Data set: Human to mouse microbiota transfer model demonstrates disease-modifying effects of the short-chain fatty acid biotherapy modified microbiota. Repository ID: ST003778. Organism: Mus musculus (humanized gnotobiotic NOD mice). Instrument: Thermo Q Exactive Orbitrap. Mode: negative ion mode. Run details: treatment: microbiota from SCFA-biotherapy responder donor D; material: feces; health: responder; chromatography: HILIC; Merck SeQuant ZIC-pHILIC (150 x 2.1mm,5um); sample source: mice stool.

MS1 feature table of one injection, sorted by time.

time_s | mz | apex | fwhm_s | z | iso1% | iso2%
363 | 172.061 | 3.8e5 | 12 | - | - | -
363 | 345.135 | 3.6e5 | 8 | - | - | -
363 | 352.104 | 3.4e5 | 19 | - | - | -
363 | 429.262 | 3.3e5 | 16 | - | - | -
363 | 335.078 | 3.2e5 | 14 | - | - | -
363 | 457.336 | 2.7e5 | 5 | - | - | -
363 | 203.129 | 7.5e5 | 13 | - | - | -
363 | 298.141 | 5.2e5 | 14 | - | - | -
363 | 288.156 | 5.1e5 | 47 | - | - | -
363 | 212.056 | 4.3e5 | 57 | - | - | -
363 | 152.035 | 4.3e5 | 12 | - | - | -
363 | 235.118 | 4.3e5 | 17 | - | - | -
363 | 339.107 | 3.9e5 | 21 | - | - | -
363 | 244.118 | 3.5e5 | 14 | - | - | -
363 | 140.035 | 3.3e5 | 12 | - | - | -
364 | 229.156 | 2.0e6 | 12 | - | - | -
364 | 115.076 | 1.5e6 | 13 | - | - | -
364 | 387.107 | 8.7e5 | 16 | - | - | -
364 | 144.045 | 7.5e5 | 25 | - | - | -
364 | 189.077 | 7.4e5 | 82 | - | - | -
364 | 114.056 | 7.1e5 | 12 | - | - | -
364 | 273.170 | 6.4e5 | 5 | - | - | -
364 | 163.040 | 5.7e5 | 4 | - | - | -
364 | 241.108 | 5.5e5 | 17 | - | - | -
364 | 379.212 | 5.3e5 | 19 | - | - | -
364 | 150.019 | 5.0e5 | 7 | - | - | -
364 | 291.087 | 5.0e5 | 15 | - | - | -
364 | 216.033 | 4.8e5 | 17 | - | - | -
364 | 273.098 | 4.7e5 | 10 | - | - | -
364 | 427.233 | 4.7e5 | 5 | - | - | -
364 | 249.042 | 4.4e5 | 14 | - | - | -
364 | 232.062 | 4.4e5 | 44 | - | - | -
364 | 421.160 | 4.2e5 | 15 | - | - | -
364 | 637.307 | 4.2e5 | 5 | - | - | -
364 | 405.157 | 4.2e5 | 8 | - | - | -
364 | 149.061 | 4.2e5 | 22 | - | - | -
364 | 539.097 | 4.0e5 | 23 | - | - | -
364 | 167.071 | 3.9e5 | 15 | - | - | -
364 | 279.122 | 3.7e5 | 24 | - | - | -
364 | 357.214 | 3.7e5 | 12 | - | - | -
364 | 505.352 | 3.4e5 | 23 | - | - | -
364 | 355.102 | 3.3e5 | 18 | - | - | -
364 | 393.191 | 3.2e5 | 5 | - | - | -
364 | 137.024 | 3.0e5 | 31 | - | - | -
364 | 247.028 | 2.9e5 | 6 | - | - | -
364 | 288.088 | 2.8e5 | 5 | - | - | -
365 | 343.212 | 2.5e6 | 14 | 1 | 19 | -
365 | 293.151 | 2.3e6 | 7 | - | - | -
365 | 253.071 | 2.3e6 | 23 | - | - | -
365 | 530.279 | 2.2e6 | 15 | 1 | 44 | -
365 | 305.125 | 1.8e6 | 18 | - | - | -
365 | 267.051 | 1.6e6 | 41 | - | - | -
365 | 349.139 | 1.6e6 | 5 | - | - | -
365 | 303.089 | 1.5e6 | 13 | - | - | -
365 | 254.103 | 1.4e6 | 12 | - | - | -
365 | 248.093 | 1.2e6 | 7 | - | - | -
365 | 242.106 | 1.1e6 | 8 | - | - | -
365 | 203.056 | 9.2e5 | 21 | - | - | -
365 | 226.072 | 8.8e5 | 27 | - | - | -
365 | 225.113 | 8.6e5 | 5 | - | - | -
365 | 281.139 | 8.4e5 | 14 | - | - | -
365 | 378.119 | 7.1e5 | 19 | - | - | -
365 | 283.082 | 6.9e5 | 19 | - | - | -
365 | 393.166 | 6.8e5 | 6 | - | - | -
365 | 277.122 | 6.4e5 | 12 | - | - | -
365 | 300.193 | 6.2e5 | 10 | - | - | -
365 | 201.077 | 6.0e5 | 20 | - | - | -
365 | 367.102 | 5.9e5 | 15 | - | - | -
365 | 235.061 | 5.8e5 | 12 | - | - | -
365 | 394.114 | 5.4e5 | 8 | - | - | -
365 | 121.058 | 5.0e5 | 18 | - | - | -
365 | 263.070 | 5.0e5 | 11 | - | - | -
365 | 353.087 | 4.9e5 | 16 | - | - | -
365 | 335.125 | 4.9e5 | 11 | - | - | -
365 | 153.056 | 4.8e5 | 13 | - | - | -
365 | 285.097 | 4.8e5 | 27 | - | - | -
365 | 226.108 | 4.6e5 | 14 | - | - | -
365 | 540.256 | 4.5e5 | 5 | - | - | -
365 | 312.108 | 4.3e5 | 20 | - | - | -
365 | 421.259 | 4.2e5 | 24 | - | - | -
365 | 364.186 | 4.0e5 | 15 | - | - | -
365 | 227.139 | 3.9e5 | 30 | - | - | -
365 | 213.087 | 3.8e5 | 23 | - | - | -
365 | 258.098 | 3.7e5 | 34 | - | - | -
365 | 289.086 | 3.7e5 | 10 | - | - | -
365 | 350.172 | 3.5e5 | 16 | - | - | -
365 | 280.118 | 3.3e5 | 16 | - | - | -
365 | 173.082 | 3.2e5 | 10 | - | - | -
365 | 150.056 | 3.2e5 | 31 | - | - | -
365 | 313.141 | 3.1e5 | 9 | - | - | -
365 | 298.092 | 3.1e5 | 11 | - | - | -
365 | 231.087 | 2.9e5 | 28 | - | - | -
365 | 334.129 | 2.7e5 | 7 | - | - | -
365 | 269.114 | 2.6e5 | 20 | - | - | -
366 | 131.071 | 2.9e6 | 7 | - | - | -
366 | 237.040 | 2.8e6 | 8 | - | - | -
366 | 184.061 | 2.7e6 | 87 | 1 | 14 | -
366 | 323.077 | 2.6e6 | 81 | 1 | 14 | -
366 | 165.055 | 2.5e6 | 21 | - | - | -
366 | 256.065 | 2.2e6 | 10 | - | - | -
366 | 295.609 | 2.0e6 | 6 | 2 | 47 | -
366 | 295.082 | 1.9e6 | 15 | - | - | -
366 | 295.129 | 1.9e6 | 7 | - | - | -
366 | 250.072 | 1.4e6 | 16 | 1 | 20 | -
366 | 256.119 | 1.3e6 | 89 | - | - | -
366 | 294.098 | 1.3e6 | 34 | - | - | -
366 | 257.067 | 1.2e6 | 17 | - | - | -
366 | 381.227 | 1.1e6 | 8 | - | - | -
366 | 241.071 | 1.1e6 | 49 | - | - | -
366 | 353.172 | 1.1e6 | 6 | - | - | -
366 | 359.207 | 1.0e6 | 5 | - | - | -
366 | 268.998 | 9.8e5 | 7 | - | - | -
366 | 269.101 | 9.1e5 | 8 | - | - | -
366 | 151.040 | 8.7e5 | 73 | - | - | -
366 | 285.060 | 8.5e5 | 19 | - | - | -
366 | 256.082 | 7.8e5 | 19 | - | - | -
366 | 211.061 | 7.7e5 | 26 | - | - | -
366 | 243.051 | 7.5e5 | 12 | - | - | -
366 | 292.083 | 7.1e5 | 7 | - | - | -
366 | 253.108 | 7.1e5 | 14 | - | - | -
366 | 209.045 | 6.9e5 | 31 | - | - | -
366 | 349.092 | 6.5e5 | 14 | - | - | -
366 | 297.098 | 6.3e5 | 23 | - | - | -
366 | 180.066 | 6.2e5 | 9 | - | - | -
366 | 193.051 | 5.6e5 | 17 | - | - | -
366 | 322.128 | 5.4e5 | 12 | - | - | -
366 | 345.228 | 5.3e5 | 15 | - | - | -
366 | 127.040 | 5.2e5 | 36 | - | - | -
366 | 164.035 | 5.1e5 | 14 | - | - | -
366 | 250.157 | 4.8e5 | 21 | - | - | -
366 | 237.060 | 4.8e5 | 17 | - | - | -
366 | 175.097 | 4.7e5 | 21 | - | - | -
366 | 259.130 | 4.6e5 | 10 | - | - | -
366 | 316.187 | 4.5e5 | 13 | - | - | -
366 | 243.160 | 4.5e5 | 5 | - | - | -
366 | 283.062 | 4.4e5 | 52 | - | - | -
366 | 190.054 | 4.3e5 | 46 | - | - | -
366 | 266.103 | 4.3e5 | 15 | - | - | -
366 | 332.114 | 4.2e5 | 17 | - | - | -
366 | 255.123 | 4.1e5 | 6 | - | - | -
366 | 592.225 | 3.9e5 | 4 | - | - | -
366 | 184.098 | 3.9e5 | 15 | - | - | -
366 | 143.071 | 3.8e5 | 17 | - | - | -
366 | 182.028 | 3.8e5 | 30 | - | - | -
366 | 206.082 | 3.7e5 | 14 | - | - | -
366 | 247.082 | 3.6e5 | 32 | - | - | -
366 | 236.092 | 3.6e5 | 20 | - | - | -
366 | 153.019 | 3.5e5 | 25 | - | - | -
366 | 423.175 | 3.4e5 | 10 | - | - | -
366 | 265.145 | 3.3e5 | 10 | - | - | -
366 | 523.102 | 3.3e5 | 29 | - | - | -
366 | 199.109 | 3.2e5 | 11 | - | - | -
366 | 155.035 | 3.2e5 | 21 | - | - | -
366 | 253.084 | 3.1e5 | 6 | - | - | -
366 | 125.061 | 3.0e5 | 5 | - | - | -
366 | 327.103 | 3.0e5 | 8 | - | - | -
366 | 243.101 | 2.9e5 | 23 | - | - | -
366 | 351.108 | 2.7e5 | 12 | - | - | -
367 | 186.077 | 1.4e6 | 17 | - | - | -
367 | 259.082 | 8.6e5 | 32 | - | - | -
367 | 217.108 | 7.7e5 | 18 | - | - | -
367 | 231.051 | 7.4e5 | 17 | - | - | -
367 | 192.066 | 7.1e5 | 20 | - | - | -
367 | 197.045 | 6.2e5 | 28 | - | - | -
367 | 269.085 | 6.1e5 | 14 | - | - | -
367 | 286.093 | 5.9e5 | 29 | - | - | -
367 | 367.151 | 5.6e5 | 9 | - | - | -
367 | 280.082 | 5.5e5 | 17 | - | - | -
367 | 115.040 | 5.2e5 | 54 | - | - | -
367 | 233.093 | 4.6e5 | 33 | - | - | -
367 | 141.056 | 4.4e5 | 44 | - | - | -
367 | 337.140 | 3.8e5 | 13 | - | - | -
367 | 284.077 | 3.8e5 | 40 | - | - | -
367 | 241.119 | 3.8e5 | 14 | - | - | -
367 | 229.119 | 3.6e5 | 7 | - | - | -
367 | 216.087 | 3.3e5 | 17 | - | - | -
367 | 303.135 | 3.2e5 | 8 | - | - | -
367 | 87.009 | 3.2e5 | 31 | - | - | -
367 | 178.051 | 3.2e5 | 13 | - | - | -
367 | 229.108 | 3.0e5 | 18 | - | - | -
367 | 300.108 | 3.0e5 | 25 | - | - | -
367 | 268.118 | 2.9e5 | 5 | - | - | -
367 | 221.012 | 2.8e5 | 15 | - | - | -
367 | 228.051 | 2.7e5 | 26 | - | - | -
368 | 264.087 | 1.6e6 | 48 | - | - | -
368 | 240.087 | 9.1e5 | 17 | - | - | -
368 | 298.069 | 6.5e5 | 25 | - | - | -
368 | 139.040 | 5.2e5 | 19 | - | - | -
368 | 299.074 | 4.9e5 | 20 | - | - | -
368 | 193.017 | 4.5e5 | 10 | - | - | -
368 | 207.066 | 3.8e5 | 27 | - | - | -
368 | 385.113 | 3.5e5 | 9 | - | - | -
368 | 285.110 | 3.1e5 | 15 | - | - | -
368 | 164.071 | 3.1e5 | 14 | - | - | -
368 | 219.124 | 2.6e5 | 14 | - | - | -
369 | 215.049 | 1.7e6 | 74 | - | - | -
369 | 221.045 | 7.7e5 | 34 | - | - | -
369 | 123.045 | 5.4e5 | 33 | - | - | -
369 | 230.103 | 5.0e5 | 22 | - | - | -
369 | 137.061 | 4.9e5 | 10 | - | - | -
